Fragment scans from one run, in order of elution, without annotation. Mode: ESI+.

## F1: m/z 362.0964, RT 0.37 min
- 191.038   999
- 279.040   918
- 261.029   792
- 219.020   590
- 347.093   541
- 182.036   495
- 201.008   438
- 200.046   357
- 97.030   338
- 145.049   336
- 127.039   309
- 85.030   279
- 237.028   271
- 189.008   268
- 170.997   264
- 305.086   212
- 263.058   207
- 177.010   207

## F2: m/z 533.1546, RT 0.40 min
- 362.097   999
- 353.091   462
- 191.038   400
- 272.064   388
- 263.061   342
- 200.044   286
- 281.071   285
- 182.032   162
- 321.046   146
- 344.085   129
- 363.098   118
- 279.037   116
- 332.087   53
- 261.025   53
- 242.057   52
- 251.058   51
- 219.018   47
- 273.068   42

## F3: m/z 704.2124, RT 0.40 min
- 365.105   999
- 362.096   253
- 163.060   104
- 366.108   67
- 325.113   36
- 145.050   34
- 353.090   32

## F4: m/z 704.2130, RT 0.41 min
- 365.105   999
- 362.096   233
- 163.060   104
- 366.108   59
- 325.112   45
- 353.091   39
- 145.049   34
- 272.067   23
- 363.097   22

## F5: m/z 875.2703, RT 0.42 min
- 362.096   999
- 533.155   113
- 363.100   93
- 353.091   55
- 533.657   44
- 364.094   24
- 534.156   22

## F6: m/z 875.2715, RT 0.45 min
- 362.096   999
- 533.153   107
- 363.098   81
- 533.655   52
- 353.091   32

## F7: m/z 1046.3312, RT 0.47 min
- 362.097   999
- 533.155   397
- 365.105   155
- 533.654   141
- 363.097   82
- 163.062   53
- 325.115   48
- 534.160   45
- 343.122   29
- 364.095   21

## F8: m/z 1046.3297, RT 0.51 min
- 362.096   999
- 533.155   406
- 365.103   189
- 533.656   172
- 363.098   81
- 325.115   51
- 163.060   48
- 534.159   46
- 343.128   34
- 360.154   24
- 364.095   23

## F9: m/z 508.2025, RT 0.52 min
- 120.081   999
- 166.086   717
- 365.106   125
- 149.060   69
- 167.088   65
- 163.060   57
- 121.085   52
- 127.041   39
- 131.048   36
- 91.040   35
- 150.065   33
- 145.051   30
- 261.025   29

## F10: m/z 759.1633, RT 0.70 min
- 483.102   999
- 321.051   569
- 603.146   468
- 279.038   454
- 435.061   450
- 417.051   318
- 437.058   272
- 261.032   191
- 365.107   139
- 604.142   128
- 419.041   125
- 484.100   115
- 262.025   112
- 484.126   110
- 441.096   105
- 418.051   102
- 322.059   95
- 482.017   85

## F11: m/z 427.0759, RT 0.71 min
- 279.036   999
- 261.027   606
- 201.011   221
- 280.041   211
- 219.018   186
- 237.029   144
- 189.006   139
- 272.064   134
- 171.000   130
- 195.018   119
- 182.034   103
- 365.105   99
- 179.027   98
- 207.021   94
- 321.046   90
- 177.005   87
- 153.009   81
- 98.974   77

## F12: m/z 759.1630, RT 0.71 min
- 483.102   999
- 321.047   589
- 435.058   500
- 279.036   483
- 603.141   427
- 417.050   300
- 261.027   209
- 322.052   144
- 484.102   131
- 418.052   128
- 204.084   108
- 437.057   107
- 604.150   101
- 339.060   87
- 489.064   60
- 605.185   58
- 280.036   57
- 294.880   56

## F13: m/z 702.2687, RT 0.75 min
- 362.096   999
- 163.060   360
- 365.105   150
- 353.093   116
- 272.067   115
- 325.113   108
- 281.071   87
- 363.098   84
- 145.052   73
- 343.124   64
- 263.057   50
- 321.051   42
- 164.064   31
- 344.101   29
- 127.041   27
- 326.119   24
- 279.039   22
- 533.142   21

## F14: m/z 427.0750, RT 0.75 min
- 279.038   999
- 261.030   560
- 195.017   314
- 219.014   306
- 189.008   222
- 201.008   145
- 158.996   142
- 237.025   129
- 170.998   124
- 177.010   118
- 297.044   97
- 207.014   96
- 203.023   88
- 204.006   81
- 221.013   80
- 194.997   79
- 198.011   76
- 215.945   70

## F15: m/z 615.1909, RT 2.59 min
- 337.102   999
- 338.109   303
- 301.077   217
- 302.072   55
- 339.110   41
- 371.076   32
- 177.052   30
- 204.042   29
- 529.548   28
- 400.940   27
- 464.066   25
- 407.054   23
- 125.068   23
- 317.038   23
- 367.215   23
- 448.873   23
- 373.067   22
- 415.749   22

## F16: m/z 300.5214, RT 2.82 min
- 197.105   999
- 214.128   497
- 169.136   272
- 130.091   179
- 155.084   133
- 198.106   124
- 104.057   122
- 115.085   84
- 248.947   83
- 260.195   81
- 244.007   79
- 119.000   75
- 189.044   74
- 228.107   72
- 254.951   72
- 212.965   70
- 211.152   70
- 222.957   67

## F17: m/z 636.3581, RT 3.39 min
- 420.228   999
- 252.112   597
- 294.180   504
- 379.177   394
- 183.148   389
- 205.119   385
- 322.181   370
- 420.729   359
- 392.227   351
- 448.231   350
- 209.091   325
- 627.852   323
- 588.349   320
- 110.070   271
- 627.352   263
- 393.214   262
- 469.256   253
- 365.218   247

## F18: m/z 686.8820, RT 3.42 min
- 230.114   999
- 119.083   739
- 195.076   646
- 211.145   610
- 282.180   591
- 448.232   503
- 183.149   492
- 572.333   480
- 365.203   469
- 413.732   346
- 519.271   256
- 572.832   247
- 415.253   235
- 478.303   223
- 365.703   216
- 666.359   206
- 252.110   203
- 231.118   196

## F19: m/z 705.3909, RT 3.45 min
- 229.154   999
- 183.153   254
- 644.011   159
- 336.145   104
- 230.158   101
- 526.272   93
- 580.968   92
- 625.868   91
- 400.264   89
- 656.318   86
- 240.158   85
- 195.068   82
- 457.766   80
- 550.328   80
- 586.002   80
- 573.668   79
- 588.011   79
- 460.223   78

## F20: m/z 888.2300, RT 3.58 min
- 286.174   999
- 211.145   377
- 120.083   243
- 183.146   206
- 287.176   201
- 219.117   156
- 201.084   149
- 385.241   117
- 191.114   105
- 434.195   99
- 487.241   95
- 309.152   89
- 240.133   86
- 808.610   83
- 349.157   82
- 186.192   81
- 376.202   81
- 240.100   79

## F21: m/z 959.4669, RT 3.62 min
- 286.176   999
- 183.149   194
- 211.145   191
- 287.180   115
- 858.917   44
- 858.652   43
- 385.242   42
- 189.123   32
- 788.107   30
- 858.407   28
- 826.133   26
- 184.155   25
- 171.110   23
- 310.215   22

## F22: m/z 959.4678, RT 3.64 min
- 286.176   999
- 287.177   286
- 211.144   268
- 183.148   191
- 385.244   109
- 858.400   78
- 189.124   66
- 858.644   65
- 859.381   52
- 858.891   44
- 184.152   43
- 215.138   36
- 730.837   35
- 860.138   31
- 826.614   31
- 789.129   30
- 954.738   30
- 764.672   29

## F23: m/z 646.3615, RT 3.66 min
- 171.149   999
- 226.118   968
- 227.104   649
- 199.143   583
- 169.133   493
- 199.110   449
- 340.184   449
- 261.090   359
- 197.128   358
- 211.143   308
- 226.155   294
- 296.197   283
- 198.124   277
- 248.159   274
- 217.138   260
- 600.275   253
- 215.139   210
- 129.101   205

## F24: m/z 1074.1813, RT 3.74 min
- 286.177   999
- 211.146   315
- 287.174   193
- 183.150   136
- 212.148   70
- 902.416   56
- 899.458   53
- 386.239   52
- 812.681   50
- 284.165   49
- 902.735   48
- 979.463   48
- 961.389   42
- 181.072   42
- 845.713   41
- 463.237   40
- 813.355   40
- 733.328   39

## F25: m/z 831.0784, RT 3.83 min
- 286.177   999
- 183.152   198
- 211.142   134
- 287.175   133
- 171.152   106
- 385.241   97
- 184.161   93
- 189.129   89
- 716.827   83
- 546.980   77
- 617.792   75
- 385.271   75
- 605.474   75
- 204.981   72
- 254.155   70
- 549.199   69
- 658.315   68
- 696.664   68

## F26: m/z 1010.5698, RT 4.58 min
- 325.185   999
- 169.134   859
- 396.223   784
- 572.328   745
- 509.310   692
- 197.128   651
- 862.480   634
- 280.166   626
- 622.392   580
- 205.120   541
- 426.233   444
- 572.829   423
- 230.113   414
- 298.177   404
- 729.402   391
- 136.076   328
- 282.180   321
- 183.147   317

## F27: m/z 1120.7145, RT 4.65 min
- 226.119   999
- 211.143   831
- 183.148   699
- 410.240   652
- 340.163   580
- 566.330   575
- 453.248   502
- 268.168   494
- 473.238   487
- 367.232   466
- 578.294   402
- 318.144   384
- 169.100   372
- 465.210   355
- 480.318   351
- 776.463   349
- 245.130   337
- 1038.552   325

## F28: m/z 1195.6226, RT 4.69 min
- 226.119   999
- 1136.112   673
- 245.128   497
- 211.143   488
- 268.163   469
- 1136.611   463
- 1135.615   456
- 183.147   443
- 318.145   420
- 566.329   419
- 340.165   406
- 473.241   403
- 453.245   375
- 410.241   356
- 1038.049   352
- 367.230   341
- 465.214   286
- 1037.561   282

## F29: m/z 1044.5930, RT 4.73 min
- 226.119   999
- 211.143   354
- 198.124   308
- 245.125   291
- 889.542   266
- 233.128   252
- 268.165   240
- 340.170   238
- 367.235   227
- 183.149   226
- 323.169   219
- 473.246   212
- 227.124   208
- 332.163   207
- 169.100   204
- 453.248   200
- 217.133   192
- 1038.041   190

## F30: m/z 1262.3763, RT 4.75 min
- 226.119   999
- 211.145   627
- 1072.060   599
- 268.164   586
- 410.240   522
- 1072.568   494
- 1071.565   493
- 578.299   454
- 473.240   450
- 566.332   448
- 318.144   430
- 282.180   417
- 437.218   398
- 183.150   390
- 340.166   340
- 465.212   323
- 974.000   316
- 367.236   308

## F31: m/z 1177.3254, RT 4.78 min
- 410.238   999
- 226.118   808
- 1072.064   701
- 183.148   675
- 268.166   673
- 1072.561   616
- 453.244   598
- 473.237   550
- 1071.563   531
- 169.095   510
- 367.234   432
- 318.145   426
- 566.331   379
- 245.132   359
- 465.215   339
- 340.163   335
- 282.179   330
- 211.146   315

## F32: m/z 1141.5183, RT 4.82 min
- 226.119   999
- 1051.593   631
- 511.286   620
- 436.255   586
- 624.371   576
- 323.172   570
- 327.166   456
- 183.150   429
- 198.121   429
- 453.248   400
- 862.481   374
- 952.527   336
- 354.176   306
- 211.145   299
- 355.233   272
- 280.168   265
- 309.156   260
- 1052.610   257

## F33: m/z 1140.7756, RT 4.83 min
- 226.118   999
- 323.171   388
- 211.144   326
- 624.367   319
- 1051.590   301
- 697.370   298
- 511.285   290
- 436.259   271
- 599.303   224
- 101.072   221
- 198.124   215
- 354.176   204
- 309.156   191
- 440.253   187
- 327.168   183
- 552.314   171
- 598.313   163
- 197.129   162

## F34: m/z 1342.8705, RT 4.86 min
- 226.120   999
- 584.308   814
- 410.241   808
- 465.211   715
- 437.214   689
- 367.234   647
- 268.168   640
- 566.327   640
- 340.162   567
- 1167.603   566
- 318.144   538
- 453.253   493
- 584.802   493
- 211.144   472
- 233.129   471
- 169.098   453
- 244.163   453
- 889.553   419

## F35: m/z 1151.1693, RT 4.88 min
- 226.117   999
- 183.149   761
- 410.239   761
- 340.158   551
- 584.301   519
- 473.240   517
- 282.179   485
- 211.144   464
- 244.162   417
- 318.145   410
- 245.127   401
- 268.162   392
- 578.321   366
- 367.234   353
- 889.552   331
- 566.328   320
- 682.364   302
- 1127.139   281

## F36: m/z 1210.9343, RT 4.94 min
- 226.118   999
- 211.145   331
- 323.167   325
- 436.252   321
- 327.167   237
- 469.273   228
- 181.096   217
- 197.127   215
- 687.876   215
- 183.150   203
- 1059.633   187
- 511.288   177
- 440.253   176
- 171.153   172
- 199.144   165
- 687.384   149
- 366.142   145
- 342.183   142

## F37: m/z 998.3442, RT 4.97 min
- 226.118   999
- 211.144   603
- 183.149   451
- 323.171   382
- 624.370   277
- 436.253   267
- 198.123   265
- 354.177   231
- 640.376   201
- 217.137   187
- 598.302   181
- 257.124   180
- 507.222   173
- 227.116   173
- 169.133   170
- 233.129   170
- 327.166   169
- 410.242   159

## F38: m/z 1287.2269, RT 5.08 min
- 226.118   999
- 436.257   573
- 183.150   488
- 211.147   458
- 624.366   403
- 323.171   373
- 511.287   304
- 598.305   301
- 227.119   266
- 198.125   258
- 640.373   254
- 507.226   244
- 226.159   231
- 640.885   224
- 115.088   212
- 470.240   200
- 327.160   197
- 453.244   193

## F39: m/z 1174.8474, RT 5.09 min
- 226.119   999
- 183.150   354
- 341.181   313
- 211.143   305
- 1173.239   304
- 129.102   295
- 136.077   279
- 323.169   259
- 624.372   258
- 198.125   252
- 436.254   249
- 1173.147   205
- 327.164   204
- 511.284   203
- 110.070   199
- 640.372   185
- 339.200   174
- 1173.333   173

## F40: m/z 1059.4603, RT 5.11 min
- 226.118   999
- 183.151   477
- 211.143   427
- 453.242   270
- 436.253   244
- 323.171   222
- 339.203   216
- 198.124   195
- 624.366   194
- 410.238   189
- 566.326   189
- 226.154   186
- 598.296   181
- 327.163   181
- 511.287   181
- 169.134   171
- 203.121   146
- 473.238   141

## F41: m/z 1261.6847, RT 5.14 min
- 226.118   999
- 436.255   593
- 183.149   446
- 1059.622   355
- 203.124   303
- 511.289   272
- 624.367   223
- 169.132   222
- 388.167   216
- 211.143   206
- 598.296   204
- 323.171   199
- 327.167   194
- 198.122   192
- 197.132   171
- 438.308   161
- 755.453   161
- 947.534   153

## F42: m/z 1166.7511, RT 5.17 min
- 226.120   999
- 183.151   457
- 511.284   394
- 436.254   389
- 323.172   348
- 624.366   340
- 753.447   308
- 211.142   301
- 198.123   272
- 598.298   260
- 470.241   254
- 697.368   241
- 946.529   233
- 1143.643   222
- 862.478   221
- 327.164   188
- 408.261   174
- 507.223   171

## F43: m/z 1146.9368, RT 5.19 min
- 226.118   999
- 183.148   460
- 211.145   379
- 436.253   291
- 323.171   258
- 511.285   240
- 203.121   216
- 624.371   207
- 470.241   203
- 155.120   190
- 169.136   182
- 197.128   179
- 453.240   169
- 1143.643   168
- 598.308   153
- 339.206   151
- 1059.617   150
- 226.154   143

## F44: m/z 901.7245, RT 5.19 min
- 226.119   999
- 211.143   742
- 183.148   483
- 323.172   423
- 203.122   276
- 197.130   268
- 354.176   255
- 233.129   253
- 198.124   252
- 624.362   243
- 507.225   214
- 511.288   211
- 598.304   207
- 226.154   189
- 115.088   187
- 836.526   186
- 604.334   178
- 426.236   176

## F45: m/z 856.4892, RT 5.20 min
- 226.118   999
- 211.144   491
- 323.172   357
- 354.178   294
- 183.151   274
- 436.254   252
- 511.286   222
- 226.158   214
- 327.170   204
- 507.228   200
- 470.247   165
- 242.149   153
- 604.339   152
- 243.144   149
- 453.239   147
- 624.372   147
- 169.133   146
- 268.127   144

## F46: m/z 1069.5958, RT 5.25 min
- 226.120   999
- 183.149   668
- 211.144   534
- 354.175   416
- 436.256   403
- 198.125   368
- 624.368   343
- 511.288   316
- 323.173   251
- 169.132   244
- 753.437   244
- 227.121   223
- 309.154   219
- 339.201   218
- 905.487   214
- 453.246   206
- 408.253   206
- 136.078   198

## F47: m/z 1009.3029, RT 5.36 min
- 226.120   999
- 211.144   397
- 453.237   330
- 183.147   281
- 436.253   234
- 110.070   186
- 354.176   181
- 323.180   181
- 339.211   179
- 697.361   174
- 512.293   167
- 511.278   153
- 233.126   153
- 324.233   135
- 200.139   132
- 115.086   131
- 245.127   130
- 565.303   129

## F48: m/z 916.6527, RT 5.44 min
- 226.118   999
- 183.147   412
- 323.170   212
- 211.143   209
- 198.123   201
- 226.158   183
- 327.165   170
- 185.092   161
- 640.372   156
- 604.330   148
- 753.442   144
- 511.287   141
- 120.083   133
- 324.232   131
- 169.136   129
- 470.779   128
- 788.419   128
- 507.223   127

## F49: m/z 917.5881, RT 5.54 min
- 226.120   999
- 183.152   798
- 211.143   615
- 354.175   281
- 120.083   259
- 197.127   249
- 598.298   245
- 729.409   233
- 245.128   193
- 640.382   193
- 453.240   190
- 339.198   187
- 325.189   186
- 327.173   179
- 436.253   176
- 426.238   172
- 198.126   171
- 226.155   171

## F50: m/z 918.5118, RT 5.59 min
- 226.118   999
- 183.150   569
- 211.142   301
- 226.155   257
- 511.284   257
- 453.246   244
- 640.876   238
- 115.086   237
- 388.162   215
- 396.224   214
- 436.254   214
- 129.101   210
- 327.165   208
- 197.129   207
- 354.177   193
- 323.170   190
- 552.307   185
- 507.222   183

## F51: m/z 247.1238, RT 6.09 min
- 247.121   999
- 211.100   614
- 229.112   553
- 110.980   108
- 143.089   107
- 231.139   102
- 182.021   100
- 244.120   100
- 131.002   95
- 195.123   92
- 119.020   91
- 141.130   88
- 133.069   78
- 205.057   76
- 100.990   74
- 166.992   71

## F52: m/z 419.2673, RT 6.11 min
- 265.132   999
- 247.121   554
- 229.112   151
- 283.142   108
- 266.135   104
- 211.101   85
- 248.124   40
- 419.268   37
- 249.126   26
- 401.253   22

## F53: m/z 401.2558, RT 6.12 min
- 265.131   999
- 247.122   528
- 283.142   157
- 229.113   136
- 266.135   112
- 249.155   71
- 211.100   66
- 248.120   48
- 230.114   35
- 146.997   26
- 247.082   23
- 327.184   22
- 165.008   22
- 357.025   21

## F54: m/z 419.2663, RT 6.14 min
- 265.131   999
- 247.122   491
- 229.112   140
- 283.141   114
- 266.134   98
- 211.101   85
- 248.126   63
- 267.136   25
- 230.117   22

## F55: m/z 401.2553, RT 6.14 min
- 265.133   999
- 247.123   569
- 283.142   242
- 229.115   173
- 266.135   161
- 248.125   97
- 211.101   86
- 230.118   47
- 106.040   44
- 247.293   41
- 241.037   38
- 247.085   36
- 349.247   36
- 309.167   35
- 249.156   34
- 152.024   33
- 247.224   33
- 199.023   30

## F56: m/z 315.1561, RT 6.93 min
- 275.154   999
- 293.163   412
- 257.142   315
- 239.132   211
- 276.155   150
- 149.062   92
- 105.035   78
- 269.084   71
- 151.022   61
- 271.103   59
- 235.067   58
- 219.176   51
- 309.138   50
- 98.993   46
- 147.032   45
- 255.104   40
- 96.972   40
- 292.132   35

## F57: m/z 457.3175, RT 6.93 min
- 275.153   999
- 293.164   434
- 257.143   235
- 239.132   132
- 276.156   113
- 277.184   67
- 294.166   62
- 311.173   49
- 258.149   29

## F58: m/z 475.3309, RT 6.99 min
- 275.153   999
- 293.162   426
- 257.142   217
- 239.132   128
- 276.155   122
- 311.169   89
- 294.167   75
- 258.144   49
- 457.324   23
- 298.174   22

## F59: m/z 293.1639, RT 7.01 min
- 275.152   999
- 293.163   790
- 257.141   412
- 239.130   313
- 276.155   158
- 240.137   111
- 258.143   71
- 277.184   70
- 277.152   40
- 140.984   38
- 275.226   38
- 271.027   35
- 128.987   31
- 211.076   30
- 150.980   29
- 215.095   29
- 201.076   28
- 190.036   28

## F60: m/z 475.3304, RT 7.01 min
- 275.153   999
- 293.163   439
- 257.142   248
- 239.131   85
- 276.159   83
- 311.178   79
- 294.170   47
- 457.328   45
- 258.144   38
- 318.985   33
- 240.133   32
- 353.201   20

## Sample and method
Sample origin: Homo sapiens
Mass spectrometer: maXis
This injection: extract: methanol-water (4:1); method: positive ESI, C18 RP-UPLC, maXis Impact, 10 uL injection; material: breast milk; clinical group: healthy
Keywords: breast milk, GNPS, SEED CMI
